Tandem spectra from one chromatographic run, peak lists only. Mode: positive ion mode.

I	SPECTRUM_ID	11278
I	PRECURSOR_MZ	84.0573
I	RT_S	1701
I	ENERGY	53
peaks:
> 56.0500:100

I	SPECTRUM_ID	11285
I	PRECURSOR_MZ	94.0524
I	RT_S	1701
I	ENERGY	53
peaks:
> 54.0342:100
> 52.0754:80
> 50.1760:66

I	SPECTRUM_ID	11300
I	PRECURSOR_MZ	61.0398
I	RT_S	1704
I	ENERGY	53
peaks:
> 61.0401:100
> 61.0847:1

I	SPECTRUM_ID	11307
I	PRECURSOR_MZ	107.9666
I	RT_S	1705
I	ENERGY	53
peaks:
> 53.5039:100
> 72.0254:97
> 57.2527:95
> 59.1468:95

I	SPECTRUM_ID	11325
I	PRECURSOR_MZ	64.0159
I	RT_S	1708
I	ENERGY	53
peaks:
> 64.0186:100
> 56.4411:49
> 55.8919:46
> 58.1250:46
> 60.2682:45
> 58.6446:44
> 57.1550:42
> 61.3155:41
> 50.4871:38
> 56.0549:38
> 52.3011:38
> 55.6671:36
> 61.4552:36
> 54.0337:36
> 59.3866:36
> 57.9787:36
> 56.9034:35
> 59.8257:35
> 52.2288:35
> 54.5948:34
> 59.9788:34
> 57.0081:33
> 56.9979:32

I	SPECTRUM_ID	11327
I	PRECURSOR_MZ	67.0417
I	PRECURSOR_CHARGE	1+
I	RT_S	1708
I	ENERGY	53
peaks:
> 61.1306:100
> 60.5763:91

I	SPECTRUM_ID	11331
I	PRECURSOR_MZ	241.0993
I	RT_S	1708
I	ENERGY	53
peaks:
> 128.0158:100
> 127.0132:96
> 241.1006:70
> 195.8535:50
> 176.8186:46
> 141.1489:44
> 127.9922:42
> 94.0894:39
> 85.1091:38
> 89.8935:34

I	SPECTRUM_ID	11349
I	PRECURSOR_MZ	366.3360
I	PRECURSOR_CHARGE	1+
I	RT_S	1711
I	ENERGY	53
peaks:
> 67.0546:100
> 85.9754:41
> 78.0746:40
> 242.1982:38
> 85.9809:38
> 287.8973:36
> 132.9274:35
> 93.0020:33
> 100.0260:33

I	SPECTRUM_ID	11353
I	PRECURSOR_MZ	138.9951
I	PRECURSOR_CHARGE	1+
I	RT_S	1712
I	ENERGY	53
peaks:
> 110.0125:100
> 111.8972:88

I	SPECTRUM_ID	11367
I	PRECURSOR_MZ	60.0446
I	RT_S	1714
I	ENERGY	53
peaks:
> 60.0449:100
> 60.0561:24
> 60.0813:13

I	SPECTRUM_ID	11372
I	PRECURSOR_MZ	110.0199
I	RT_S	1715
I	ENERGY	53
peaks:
> 68.4747:100
> 88.1780:96
> 52.6167:86
> 79.4159:85
> 104.9901:82

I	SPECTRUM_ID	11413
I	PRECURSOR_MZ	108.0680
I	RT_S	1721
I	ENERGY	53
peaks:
> 79.6784:100
> 53.3004:96
> 78.5751:94
> 90.4440:89
> 66.1808:85
> 81.5722:77
> 53.3028:76
> 53.5164:74
> 60.6094:74
> 51.9699:70

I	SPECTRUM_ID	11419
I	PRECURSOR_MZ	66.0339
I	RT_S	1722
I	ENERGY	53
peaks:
> 66.0342:100
> 64.2498:6
> 53.0434:5
> 60.9131:5
> 62.7679:5
> 54.7782:5
> 60.8995:5
> 56.9694:5
> 57.4803:5
> 50.5630:5
> 56.0245:5
> 59.0134:4
> 61.4639:4
> 59.9987:4
> 61.4379:4
> 54.5705:4
> 55.1079:4
> 53.5047:4
> 64.4377:4
> 58.8181:4
> 52.8888:4
> 56.7376:4
> 52.4105:4
> 53.3697:4

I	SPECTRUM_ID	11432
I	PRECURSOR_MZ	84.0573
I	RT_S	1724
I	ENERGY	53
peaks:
> 56.0499:100
> 77.4370:38
> 62.7739:35
> 60.4987:32
> 78.4876:32
> 57.2639:28

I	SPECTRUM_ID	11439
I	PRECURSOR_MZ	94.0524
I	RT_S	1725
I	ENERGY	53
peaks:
> 74.1676:100
> 78.7370:96
> 54.0342:95
> 52.8088:87
> 60.2217:86
> 73.7518:80
> 51.3164:78
> 56.5657:76
> 59.5615:73

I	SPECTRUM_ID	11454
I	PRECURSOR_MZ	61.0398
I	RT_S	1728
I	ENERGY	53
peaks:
> 61.0401:100

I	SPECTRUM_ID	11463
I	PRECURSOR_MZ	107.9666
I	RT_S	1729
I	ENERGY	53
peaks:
> 91.6322:100
> 93.7675:99
> 82.8967:99
> 53.2781:96
> 52.9779:95
> 65.2881:88

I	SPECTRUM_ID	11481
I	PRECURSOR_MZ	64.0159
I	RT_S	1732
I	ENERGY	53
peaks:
> 64.0184:100
> 51.6580:52

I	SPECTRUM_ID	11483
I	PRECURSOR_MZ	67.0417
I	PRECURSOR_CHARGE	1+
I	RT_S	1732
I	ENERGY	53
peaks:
> 62.3823:100
> 57.1296:87

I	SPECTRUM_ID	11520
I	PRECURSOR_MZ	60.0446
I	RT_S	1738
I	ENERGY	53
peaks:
> 60.0448:100
> 60.0561:16
> 60.0812:11

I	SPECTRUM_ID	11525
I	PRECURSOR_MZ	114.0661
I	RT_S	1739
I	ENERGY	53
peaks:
> 114.0665:100
> 67.1359:77
> 61.7091:68
> 56.3709:68
> 62.4505:62
> 59.2648:61

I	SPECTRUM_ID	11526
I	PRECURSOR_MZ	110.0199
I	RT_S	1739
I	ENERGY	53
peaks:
> 95.3194:100
> 84.3184:89

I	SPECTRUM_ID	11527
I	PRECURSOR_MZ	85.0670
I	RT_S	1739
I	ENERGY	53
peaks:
> 80.2578:100
> 54.5257:84

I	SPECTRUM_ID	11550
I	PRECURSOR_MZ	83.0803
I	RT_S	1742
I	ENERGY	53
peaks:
> 67.9679:100
> 56.1934:96
> 51.5405:85

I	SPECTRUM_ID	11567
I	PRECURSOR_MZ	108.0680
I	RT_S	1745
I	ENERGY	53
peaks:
> 74.2522:100
> 75.8307:87
> 74.2567:87
> 104.4182:76
> 70.0724:71

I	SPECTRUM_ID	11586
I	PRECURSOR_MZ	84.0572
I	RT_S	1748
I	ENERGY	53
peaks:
> 56.0499:100
> 72.0519:25
> 61.0804:23

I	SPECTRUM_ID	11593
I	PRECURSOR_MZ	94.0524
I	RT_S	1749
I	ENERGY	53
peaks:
> 54.0343:100
> 53.9885:56
> 53.1358:55
> 68.7999:52

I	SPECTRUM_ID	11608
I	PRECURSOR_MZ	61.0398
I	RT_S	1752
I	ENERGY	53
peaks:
> 61.0401:100
> 58.9935:1

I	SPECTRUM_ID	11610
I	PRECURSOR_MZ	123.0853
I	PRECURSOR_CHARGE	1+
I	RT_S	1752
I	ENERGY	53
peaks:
> 123.0859:100
> 80.0496:12
> 95.0686:11
> 96.0748:7
> 121.0759:4
> 86.9505:4

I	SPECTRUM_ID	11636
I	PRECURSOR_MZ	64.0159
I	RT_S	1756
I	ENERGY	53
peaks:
> 56.4029:100
> 52.6340:89

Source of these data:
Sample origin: Rattus norvegicus
Acquired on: Thermo Q Exactive Orbitrap
Run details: health: control (group housed); material: serum; treatment: fluoxetine; time: 3 weeks treatment; dose: 15 mg/kg/day; chromatography: HILIC; SeQuant ZIC-HILIC (150 x 2.1mm,5um)
Data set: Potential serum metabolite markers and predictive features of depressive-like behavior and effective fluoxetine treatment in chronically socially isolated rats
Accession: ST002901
